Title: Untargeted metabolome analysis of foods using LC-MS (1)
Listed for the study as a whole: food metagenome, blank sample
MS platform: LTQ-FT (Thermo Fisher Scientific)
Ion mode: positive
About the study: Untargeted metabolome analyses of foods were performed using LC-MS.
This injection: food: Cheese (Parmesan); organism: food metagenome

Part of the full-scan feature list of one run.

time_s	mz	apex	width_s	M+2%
6063	1224.072	2.7e4	32	-
6063	467.336	2.6e4	49	-
6063	659.562	2.5e4	41	-
6067	280.264	3.4e5	20	-
6067	592.548	1.5e5	17	-
6067	932.807	6.0e4	17	-
6067	747.083	3.5e4	35	-
6067	576.446	3.3e4	22	-
6067	746.632	2.0e4	28	-
6070	680.493	1.9e5	23	-
6070	834.620	5.3e4	13	-
6070	934.815	4.2e4	17	-
6070	942.705	3.7e4	23	-
6073	635.486	2.4e4	59	-
6076	686.607	2.9e5	13	-
6076	940.677	1.2e5	49	-
6076	1049.784	3.3e4	34	-
6076	938.680	3.0e4	72	-
6076	713.640	2.9e4	13	-
6076	792.599	1.9e4	26	-
6076	661.557	1.7e4	22	-
6080	790.584	5.8e4	12	-
6080	778.514	4.9e4	34	-
6083	782.612	3.4e4	42	-
6083	576.454	2.1e4	19	-
6083	689.514	1.7e4	69	-
6086	287.258	6.1e5	19	-
6086	269.248	2.2e5	19	-
6086	665.553	1.7e5	19	-
6086	667.557	6.1e4	16	-
6086	659.570	2.9e4	100	-
6086	847.069	2.2e4	36	-
6086	652.538	2.1e4	43	-
6086	932.700	1.9e4	42	-
6089	712.563	1.2e5	15	-
6089	465.320	9.5e4	30	-
6089	574.433	8.9e4	30	-
6089	740.607	8.1e4	299	-
6089	746.552	6.3e4	21	-
6089	428.316	4.9e4	11	-
6089	461.366	4.7e4	33	-
6089	474.378	4.6e4	58	-
6089	560.417	4.5e4	30	-
6089	750.202	4.1e4	39	-
6089	1230.976	3.8e4	23	-
6089	747.600	3.5e4	30	-
6089	819.619	3.1e4	49	-
6089	800.662	2.8e4	58	-
6089	913.807	2.5e4	23	-
6089	949.714	2.3e4	22	-
6089	513.394	2.2e4	26	-
6092	686.536	2.1e5	15	-
6092	937.870	1.1e5	24	-
6092	639.537	8.2e4	11	-
6092	643.580	7.4e4	99	-
6092	808.633	5.2e4	96	-
6092	1158.934	4.5e4	21	-
6092	649.496	4.3e4	46	-
6092	1199.058	3.6e4	36	-
6092	488.395	3.3e4	36	-
6092	967.411	3.2e4	36	-
6092	394.585	3.1e4	89	-
6092	493.349	2.4e4	26	-
6092	715.607	2.3e4	42	-
6092	453.360	2.1e4	21	-
6092	940.875	1.9e4	17	-
6095	1212.950	4.6e4	33	-
6095	614.739	4.1e4	163	-
6095	600.501	4.0e4	17	-
6095	471.369	3.6e4	24	-
6095	761.599	3.2e4	65	-
6095	802.571	3.1e4	24	-
6095	1181.055	2.4e4	52	-
6095	547.474	2.2e4	15	-
6095	1127.967	2.1e4	21	-
6095	984.876	2.0e4	20	-
6095	560.759	1.8e4	62	-
6095	447.309	1.8e4	14	-
6097	305.248	4.6e5	14	-
6097	666.604	1.0e5	76	-
6097	643.585	7.9e4	30	-
6097	716.551	2.3e4	125	-
6097	669.554	2.2e4	65	-
6097	610.183	1.8e4	36	-
6097	840.136	1.7e4	18	-
6101	394.332	4.1e4	17	-
6101	972.712	1.9e4	22	-
6101	718.590	1.7e4	25	-
6101	789.665	1.6e4	17	-
6103	691.493	1.2e5	272	-
6106	675.518	8.4e5	251	-
6106	486.380	5.3e4	40	-
6106	757.603	3.0e4	73	-
6106	500.395	3.0e4	19	-
6106	618.510	2.3e4	49	-
6106	825.668	1.9e4	25	-
6106	546.362	1.7e4	30	-
6110	739.613	6.3e4	50	-
6110	491.336	3.5e4	47	-
6110	673.217	3.0e4	55	-
6110	451.341	2.6e4	19	-
6112	799.655	7.5e4	183	-
6112	809.638	2.5e4	58	-
6116	614.482	5.6e4	16	-
6116	818.614	5.1e4	121	-
6116	719.526	3.3e4	97	-
6116	966.710	2.7e4	30	-
6116	535.475	2.6e4	24	-
6116	688.540	2.5e4	19	-
6116	837.671	2.5e4	42	-
6116	716.448	1.6e4	33	-
6116	466.398	1.6e4	49	-
6119	1134.060	4.1e4	42	-
6119	1200.066	1.9e4	19	-
6119	613.685	1.8e4	22	-
6119	718.493	1.6e4	39	-
6122	676.522	3.6e5	257	-
6122	937.858	1.4e5	43	-
6122	712.620	1.2e5	22	-
6122	300.290	4.3e4	16	-
6122	628.520	2.8e4	44	-
6122	783.622	1.9e4	28	-
6125	570.459	5.4e4	17	-
6125	1250.142	4.7e4	20	-
6125	804.590	3.7e4	127	-
6125	493.430	1.8e4	31	-
6129	944.707	4.1e5	180	-
6129	768.595	1.6e5	130	-
6129	758.620	7.0e4	150	-
6129	819.616	2.2e4	43	-
6129	566.484	2.0e4	56	-
6129	538.521	1.8e4	39	-
6132	296.259	3.5e5	21	-
6132	879.808	7.6e4	18	-
6132	756.590	5.8e4	117	-
6132	962.240	4.4e4	65	-
6132	562.071	3.7e4	97	-
6132	526.435	3.6e4	18	-
6136	784.632	5.2e5	133	-
6136	798.648	1.5e5	196	-
6136	509.457	1.2e5	28	-
6136	788.659	9.4e4	141	-
6136	519.138	8.7e4	15	-
6136	745.612	8.5e4	133	-
6136	774.626	6.3e4	62	-
6136	836.670	5.6e4	121	-
6136	688.550	4.3e4	15	-
6136	641.532	4.1e4	108	-
6136	612.644	3.4e4	74	-
6136	844.629	3.1e4	77	-
6136	574.496	2.9e4	52	-
6136	526.520	2.8e4	102	-
6136	1136.070	2.3e4	37	-
6136	728.648	1.6e4	46	-
6140	681.568	8.9e5	217	-
6140	770.615	4.4e5	137	-
6140	723.592	4.0e5	243	-
6140	810.647	3.2e5	117	-
6140	887.810	2.4e5	19	34
6140	744.597	2.1e5	152	-
6140	796.631	2.0e5	160	-
6140	712.563	1.9e5	18	-
6140	821.735	1.8e5	76	-
6140	742.575	1.3e5	85	-
6140	313.274	1.1e5	18	-
6140	769.600	8.1e4	116	-
6140	1134.052	6.7e4	40	-
6140	760.594	5.5e4	78	-
6140	964.825	4.5e4	67	-
6140	627.519	4.2e4	169	-
6140	824.666	3.9e4	179	-
6140	677.020	3.5e4	92	-
6140	767.627	3.4e4	105	-
6140	984.864	3.3e4	21	-
6140	1126.938	3.2e4	35	-
6140	560.317	3.2e4	19	-
6140	911.797	3.2e4	44	-
6140	760.463	2.3e4	81	-
6140	847.072	2.3e4	25	-
6140	523.474	2.2e4	57	-
6140	518.464	2.0e4	28	-
6140	527.466	1.9e4	85	-
6140	297.242	1.7e4	27	-
6144	679.549	3.7e5	132	-
6144	737.607	3.0e5	219	-
6144	708.582	1.0e5	220	-
6144	381.300	7.2e4	201	-
6144	1135.039	6.9e4	36	-
6144	581.479	6.4e4	56	-
6144	626.518	6.0e4	48	-
6144	267.268	5.3e4	36	-
6144	465.395	5.2e4	93	-
6144	967.830	5.0e4	33	-
6144	623.511	4.3e4	30	-
6144	575.505	4.2e4	224	-
6144	706.570	4.2e4	187	-
6144	1126.961	3.9e4	37	-
6144	759.626	3.8e4	121	-
6144	848.751	3.7e4	75	-
6144	535.475	3.5e4	49	-
